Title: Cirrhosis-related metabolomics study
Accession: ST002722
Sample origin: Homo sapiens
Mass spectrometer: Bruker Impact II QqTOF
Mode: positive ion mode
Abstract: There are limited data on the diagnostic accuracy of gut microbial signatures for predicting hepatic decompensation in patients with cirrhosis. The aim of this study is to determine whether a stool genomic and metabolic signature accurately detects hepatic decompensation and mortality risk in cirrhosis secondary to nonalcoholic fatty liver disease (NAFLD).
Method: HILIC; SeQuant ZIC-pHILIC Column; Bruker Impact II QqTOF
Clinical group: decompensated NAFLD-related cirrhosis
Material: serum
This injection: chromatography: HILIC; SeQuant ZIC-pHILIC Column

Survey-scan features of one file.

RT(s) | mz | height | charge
1844 | 163.132 | 4.6e2 | -
1845 | 663.450 | 8.9e2 | -
1845 | 420.330 | 7.3e2 | -
1845 | 411.250 | 7.1e2 | -
1845 | 347.197 | 5.3e2 | -
1848 | 325.310 | 6.9e2 | -
1848 | 113.060 | 6.4e2 | -
1848 | 282.099 | 9.2e2 | -
1848 | 297.242 | 6.3e2 | -
1848 | 109.076 | 5.5e2 | -
1848 | 185.153 | 4.5e2 | -
1850 | 150.091 | 1.7e3 | -
1851 | 255.231 | 7.5e2 | -
1851 | 128.082 | 5.1e2 | -
1851 | 391.282 | 4.6e2 | -
1851 | 91.054 | 8.4e2 | -
1851 | 339.345 | 5.6e2 | -
1851 | 376.340 | 3.9e2 | -
1853 | 696.925 | 8.3e2 | -
1853 | 244.190 | 4.9e2 | -
1854 | 432.238 | 1.7e3 | -
1854 | 200.164 | 5.6e2 | -
1854 | 137.070 | 5.4e2 | -
1854 | 227.200 | 5.0e2 | -
1854 | 199.170 | 4.9e2 | -
1854 | 255.194 | 5.7e2 | -
1855 | 359.318 | 6.4e2 | -
1855 | 115.086 | 5.9e2 | -
1855 | 144.101 | 5.7e2 | -
1855 | 171.100 | 4.9e2 | -
1857 | 115.112 | 1.3e3 | -
1857 | 210.087 | 9.2e2 | -
1857 | 119.086 | 5.3e2 | -
1858 | 172.133 | 8.6e2 | -
1858 | 329.209 | 7.0e2 | -
1858 | 364.045 | 5.6e2 | -
1858 | 73.065 | 5.3e2 | -
1859 | 115.071 | 7.6e2 | -
1859 | 311.294 | 8.8e2 | -
1860 | 411.252 | 5.7e2 | -
1861 | 200.164 | 5.4e2 | -
1862 | 452.278 | 7.0e2 | -
1862 | 661.231 | 5.4e2 | -
1862 | 628.373 | 4.8e2 | -
1863 | 136.061 | 7.0e2 | -
1864 | 368.067 | 9.6e2 | -
1864 | 331.283 | 7.6e2 | -
1864 | 89.059 | 5.7e2 | -
1864 | 168.069 | 4.5e2 | -
1865 | 433.240 | 8.1e2 | -
1865 | 282.099 | 6.9e2 | -
1865 | 251.987 | 6.2e2 | -
1866 | 723.937 | 7.1e2 | -
1866 | 239.148 | 6.6e2 | -
1866 | 109.102 | 4.9e2 | -
1868 | 244.189 | 6.4e2 | -
1868 | 269.248 | 8.6e2 | -
1868 | 282.101 | 7.5e2 | -
1870 | 269.211 | 6.8e2 | -
1870 | 345.207 | 5.3e2 | -
1870 | 227.164 | 5.2e2 | -
1871 | 272.970 | 6.9e2 | -
1871 | 241.180 | 5.5e2 | -
1871 | 137.070 | 4.9e2 | -
1872 | 126.054 | 6.9e2 | -
1873 | 130.064 | 6.1e2 | -
1873 | 144.982 | 4.8e2 | -
1874 | 102.128 | 6.1e2 | -
1874 | 269.245 | 6.5e2 | -
1875 | 331.281 | 9.5e2 | -
1875 | 325.307 | 5.3e2 | -
1875 | 251.185 | 5.2e2 | -
1875 | 199.168 | 5.2e2 | -
1875 | 123.080 | 4.7e2 | -
1875 | 199.131 | 4.1e2 | -
1877 | 239.148 | 5.7e2 | -
1877 | 200.163 | 5.1e2 | -
1877 | 561.310 | 4.8e2 | -
1877 | 163.075 | 4.2e2 | -
1880 | 437.267 | 7.2e2 | -
1880 | 159.065 | 4.3e2 | -
1880 | 681.483 | 1.2e3 | -
1881 | 136.061 | 7.8e2 | -
1881 | 153.064 | 5.6e2 | -
1882 | 89.060 | 5.6e2 | -
1882 | 388.254 | 5.2e2 | -
1883 | 428.276 | 6.5e2 | -
1883 | 244.190 | 6.3e2 | -
1883 | 185.153 | 5.8e2 | -
1883 | 376.341 | 5.1e2 | -
1883 | 113.060 | 4.8e2 | -
1883 | 205.085 | 8.9e2 | -
1884 | 416.216 | 9.4e2 | -
1884 | 109.101 | 4.3e2 | -
1884 | 344.225 | 4.2e2 | -
1885 | 241.215 | 6.7e2 | -
1885 | 344.229 | 5.5e2 | -
1887 | 163.133 | 8.0e2 | -
1887 | 255.231 | 8.3e2 | -
1887 | 325.311 | 5.9e2 | -
1887 | 391.285 | 5.5e2 | -
1887 | 137.070 | 5.4e2 | -
1889 | 147.113 | 6.4e2 | -
1889 | 171.101 | 6.3e2 | -
1889 | 329.211 | 5.8e2 | -
1891 | 128.081 | 8.9e2 | -
1891 | 211.169 | 8.2e2 | -
1891 | 340.036 | 4.2e2 | -
1892 | 345.205 | 7.1e2 | -
1892 | 628.375 | 6.1e2 | -
1892 | 133.103 | 6.0e2 | -
1893 | 428.275 | 6.9e2 | -
1894 | 452.277 | 6.6e2 | -
1894 | 297.242 | 5.5e2 | -
1894 | 315.231 | 8.8e2 | -
1894 | 153.065 | 5.5e2 | -
1894 | 109.101 | 4.9e2 | -
1896 | 110.060 | 6.9e2 | -
1896 | 432.281 | 5.8e2 | -
1896 | 102.127 | 5.3e2 | -
1896 | 239.149 | 5.2e2 | -
1896 | 524.373 | 4.2e2 | -
1897 | 251.185 | 4.7e2 | -
1898 | 229.198 | 9.7e2 | -
1898 | 115.070 | 9.4e2 | -
1899 | 496.341 | 5.6e2 | -
1899 | 159.064 | 5.5e2 | -
1900 | 109.076 | 7.7e2 | -
1900 | 272.969 | 4.0e2 | -
1900 | 171.101 | 6.3e2 | -
1901 | 172.133 | 7.6e2 | -
1901 | 115.072 | 5.4e2 | -
1902 | 403.093 | 1.1e3 | -
1902 | 420.331 | 7.3e2 | -
1902 | 325.310 | 6.8e2 | -
1903 | 347.196 | 6.0e2 | -
1903 | 113.060 | 5.5e2 | -
1903 | 339.347 | 4.9e2 | -
1903 | 147.112 | 5.8e2 | -
1903 | 269.210 | 5.2e2 | -
1903 | 344.229 | 4.1e2 | -
1904 | 145.133 | 7.4e2 | -
1904 | 73.064 | 5.3e2 | -
1906 | 313.272 | 6.1e2 | -
1906 | 115.086 | 7.6e2 | -
1906 | 628.372 | 7.4e2 | -
1907 | 89.059 | 5.1e2 | -
1907 | 661.236 | 4.3e2 | -
1908 | 269.210 | 5.2e2 | -
1909 | 137.070 | 4.8e2 | -
1909 | 696.927 | 7.3e2 | -
1909 | 340.035 | 5.8e2 | -
1909 | 454.294 | 5.0e2 | -
1909 | 420.335 | 4.9e2 | -
1911 | 119.087 | 6.7e2 | -
1911 | 227.167 | 6.5e2 | -
1911 | 297.242 | 6.6e2 | -
1911 | 163.133 | 6.0e2 | -
1911 | 723.943 | 5.6e2 | -
1912 | 181.072 | 4.7e2 | -
1912 | 110.060 | 3.9e2 | -
1913 | 239.149 | 7.8e2 | -
1913 | 126.055 | 6.6e2 | -
1913 | 205.086 | 7.4e2 | -
1913 | 391.285 | 6.0e2 | -
1915 | 95.085 | 4.1e2 | -
1916 | 282.101 | 9.8e2 | -
1916 | 153.065 | 6.3e2 | -
1917 | 364.046 | 4.8e2 | -
1918 | 109.076 | 8.8e2 | -
1918 | 255.232 | 6.2e2 | -
1918 | 199.131 | 6.0e2 | -
1918 | 227.200 | 4.4e2 | -
1918 | 244.190 | 4.4e2 | -
1920 | 210.087 | 7.7e2 | -
1920 | 102.128 | 6.7e2 | -
1921 | 329.208 | 7.2e2 | -
1921 | 255.196 | 4.4e2 | -
1922 | 329.212 | 9.1e2 | -
1922 | 123.055 | 8.4e2 | -
1922 | 339.345 | 8.4e2 | -
1922 | 347.196 | 5.8e2 | -
1922 | 368.065 | 5.5e2 | -
1922 | 561.310 | 5.4e2 | -
1924 | 454.292 | 6.1e2 | -
1924 | 241.216 | 4.6e2 | -
1925 | 269.210 | 5.3e2 | -
1925 | 100.076 | 4.3e2 | -
1926 | 251.988 | 6.7e2 | -
1926 | 344.229 | 5.0e2 | -
1926 | 168.070 | 4.3e2 | -
1928 | 331.287 | 9.4e2 | -
1928 | 435.250 | 8.6e2 | -
1929 | 419.316 | 4.8e2 | -
1929 | 309.229 | 4.2e2 | -
1929 | 420.330 | 9.5e2 | -
1929 | 628.372 | 7.0e2 | -
1929 | 296.117 | 4.8e2 | -
1929 | 348.309 | 4.8e2 | -
1930 | 359.315 | 1.4e3 | -
1930 | 416.212 | 8.9e2 | -
1930 | 297.241 | 5.9e2 | -
1932 | 154.061 | 8.0e2 | -
1932 | 496.342 | 6.5e2 | -
1934 | 664.458 | 6.3e2 | -
1934 | 163.131 | 5.1e2 | -
1935 | 315.231 | 1.2e3 | -
1936 | 391.287 | 3.6e2 | -
1936 | 696.926 | 6.5e2 | -
1936 | 102.128 | 5.5e2 | -
1936 | 115.086 | 5.5e2 | -
1936 | 108.044 | 4.3e2 | -
1936 | 213.148 | 4.2e2 | -
1937 | 364.047 | 5.6e2 | -
1937 | 244.190 | 5.2e2 | -
1938 | 110.060 | 6.6e2 | -
1940 | 723.937 | 6.0e2 | -
1943 | 239.147 | 5.7e2 | -
1943 | 147.112 | 5.7e2 | -
1943 | 185.153 | 5.0e2 | -
1943 | 126.066 | 4.7e2 | -
1944 | 163.132 | 7.4e2 | -
1945 | 347.196 | 5.8e2 | -
1945 | 454.291 | 5.8e2 | -
1945 | 181.072 | 4.9e2 | -
1945 | 100.076 | 4.2e2 | -
1945 | 155.106 | 4.0e2 | -
1946 | 171.100 | 4.9e2 | -
1946 | 152.081 | 6.8e2 | -
1948 | 376.343 | 8.5e2 | -
1948 | 211.168 | 7.2e2 | -
1948 | 360.317 | 4.7e2 | -
1949 | 255.232 | 6.5e2 | -
1949 | 109.100 | 4.3e2 | -
1949 | 132.065 | 4.2e2 | -
1951 | 133.104 | 7.0e2 | -
1951 | 251.186 | 5.2e2 | -
1951 | 227.200 | 5.2e2 | -
1952 | 399.249 | 3.7e2 | -
1956 | 340.034 | 6.1e2 | -
1956 | 309.229 | 4.8e2 | -
1956 | 393.241 | 9.1e2 | -
1958 | 420.331 | 8.4e2 | -
1958 | 368.067 | 7.9e2 | -
1958 | 181.072 | 7.1e2 | -
1958 | 127.074 | 3.9e2 | -
1959 | 437.266 | 6.0e2 | -
1961 | 141.112 | 1.1e3 | -
1961 | 128.081 | 8.2e2 | -
1961 | 126.055 | 7.9e2 | -
1961 | 101.060 | 7.2e2 | -
1961 | 376.339 | 5.1e2 | -
1961 | 682.484 | 4.7e2 | -
1962 | 329.210 | 9.1e2 | -
1962 | 388.251 | 4.9e2 | -
1962 | 199.169 | 4.3e2 | -
1963 | 119.088 | 8.3e2 | -
1964 | 168.071 | 6.3e2 | -
1964 | 419.316 | 4.7e2 | -
1964 | 110.060 | 4.5e2 | -
1964 | 133.104 | 4.4e2 | -
1964 | 162.075 | 5.2e2 | -
1964 | 313.273 | 5.1e2 | -
1964 | 344.225 | 5.0e2 | -
1964 | 132.121 | 4.6e2 | -
1964 | 629.373 | 3.2e2 | -
1965 | 227.199 | 5.2e2 | -
1965 | 348.312 | 4.7e2 | -
1968 | 172.132 | 5.1e2 | -
1968 | 244.190 | 4.9e2 | -
1968 | 168.073 | 4.9e2 | -
1970 | 382.082 | 5.0e2 | -
1970 | 241.216 | 5.5e2 | -
1971 | 428.277 | 6.8e2 | -
1971 | 89.060 | 6.5e2 | -
1971 | 411.246 | 5.9e2 | -
1972 | 452.277 | 8.8e2 | -
1972 | 251.988 | 7.5e2 | -
1972 | 110.060 | 6.0e2 | -
1974 | 147.112 | 7.5e2 | -
1975 | 297.279 | 1.0e3 | -
1975 | 211.168 | 9.2e2 | -
1975 | 403.092 | 8.1e2 | -
1975 | 124.039 | 7.1e2 | -
1975 | 255.232 | 6.0e2 | -
1975 | 73.065 | 5.1e2 | -
1975 | 167.105 | 4.3e2 | -
1975 | 89.070 | 7.7e2 | -
1975 | 251.183 | 5.3e2 | -
1976 | 376.340 | 7.8e2 | -
1977 | 185.116 | 4.4e2 | -
1977 | 664.458 | 6.6e2 | -
1977 | 102.128 | 5.7e2 | -
1977 | 113.071 | 5.1e2 | -
1980 | 433.241 | 9.6e2 | -
1980 | 388.258 | 4.9e2 | -
1980 | 419.318 | 4.4e2 | -
1980 | 311.295 | 8.7e2 | -
1980 | 382.082 | 5.3e2 | -
1981 | 269.246 | 8.6e2 | -
1982 | 696.928 | 4.9e2 | -
1982 | 163.131 | 4.7e2 | -
1983 | 73.065 | 6.5e2 | -
1983 | 171.101 | 6.3e2 | -
1983 | 172.133 | 5.9e2 | -
1984 | 296.115 | 5.7e2 | -
1984 | 313.271 | 5.5e2 | -
1984 | 241.216 | 4.8e2 | -
1986 | 100.075 | 5.3e2 | -
1986 | 185.153 | 3.5e2 | -
1987 | 240.053 | 7.3e2 | -
1987 | 428.277 | 6.5e2 | -
1987 | 213.183 | 6.3e2 | -
1987 | 561.313 | 4.9e2 | -
1988 | 359.316 | 1.3e3 | -
1988 | 352.176 | 4.5e2 | -
1989 | 311.294 | 7.0e2 | -
1989 | 435.247 | 6.9e2 | -
1989 | 325.309 | 5.5e2 | -
1989 | 454.296 | 5.4e2 | -
1989 | 144.981 | 5.2e2 | -
1990 | 251.986 | 4.6e2 | -
1991 | 159.064 | 7.1e2 | -
1991 | 244.191 | 5.9e2 | -
1991 | 269.208 | 5.0e2 | -
1992 | 133.104 | 6.4e2 | -
1992 | 166.096 | 6.2e2 | -
1992 | 330.211 | 4.8e2 | -
1993 | 435.252 | 9.0e2 | -
1993 | 426.212 | 5.0e2 | -
1995 | 115.086 | 6.4e2 | -
1996 | 251.183 | 6.3e2 | -
1996 | 382.083 | 5.2e2 | -
1996 | 113.071 | 5.1e2 | -
1996 | 251.989 | 4.8e2 | -
1999 | 313.272 | 5.1e2 | -
1999 | 682.490 | 5.1e2 | -
2000 | 561.313 | 5.1e2 | -
2000 | 476.274 | 3.5e2 | -
2002 | 411.251 | 8.2e2 | -
2002 | 391.284 | 4.3e2 | -
2006 | 376.342 | 6.7e2 | -
2006 | 129.102 | 4.2e2 | -
2007 | 296.116 | 9.6e2 | -
2007 | 696.923 | 5.7e2 | -
2009 | 213.184 | 4.6e2 | -
2010 | 240.051 | 6.2e2 | -
2010 | 227.199 | 3.8e2 | -
2011 | 297.280 | 7.5e2 | -
2011 | 251.988 | 4.8e2 | -
2011 | 159.064 | 6.4e2 | -
2014 | 435.250 | 8.8e2 | -
2014 | 345.205 | 8.4e2 | -
2014 | 364.046 | 8.0e2 | -
2014 | 181.071 | 5.9e2 | -
2014 | 403.096 | 5.7e2 | -
2014 | 682.489 | 4.6e2 | -
2014 | 110.060 | 7.4e2 | -
2014 | 352.175 | 5.8e2 | -
2016 | 147.112 | 5.9e2 | -
2016 | 493.150 | 4.2e2 | -
2018 | 115.086 | 8.8e2 | -
2018 | 185.152 | 5.2e2 | -
2019 | 115.070 | 9.2e2 | -
2019 | 420.331 | 8.1e2 | -
2020 | 311.293 | 7.5e2 | -
2020 | 166.097 | 7.3e2 | -
2020 | 391.286 | 5.4e2 | -
2020 | 132.065 | 5.0e2 | -
2020 | 113.071 | 5.0e2 | -
2020 | 108.080 | 4.8e2 | -
2021 | 255.195 | 4.0e2 | -
2023 | 382.082 | 6.5e2 | -
2023 | 426.210 | 5.0e2 | -
2023 | 723.938 | 4.4e2 | -
2023 | 269.211 | 4.0e2 | -
2024 | 314.146 | 5.2e2 | -
2024 | 213.183 | 4.7e2 | -
2024 | 493.149 | 4.1e2 | -
2025 | 339.345 | 1.0e3 | -
2025 | 133.104 | 6.7e2 | -
2025 | 171.137 | 5.2e2 | -
2025 | 419.317 | 4.3e2 | -
2026 | 241.180 | 3.9e2 | -
2026 | 528.270 | 3.7e2 | -
2028 | 325.309 | 6.0e2 | -
2028 | 181.071 | 4.7e2 | -
2028 | 309.227 | 4.3e2 | -
2028 | 403.091 | 9.5e2 | -
2028 | 128.081 | 7.4e2 | -
2028 | 376.341 | 7.1e2 | -
2028 | 313.273 | 6.0e2 | -
2028 | 437.265 | 5.9e2 | -
2028 | 251.989 | 5.8e2 | -
2028 | 388.252 | 4.7e2 | -
2029 | 102.128 | 9.1e2 | -
2029 | 696.924 | 5.3e2 | -
2029 | 664.463 | 4.9e2 | -
2029 | 213.147 | 4.9e2 | -
2029 | 101.059 | 4.8e2 | -
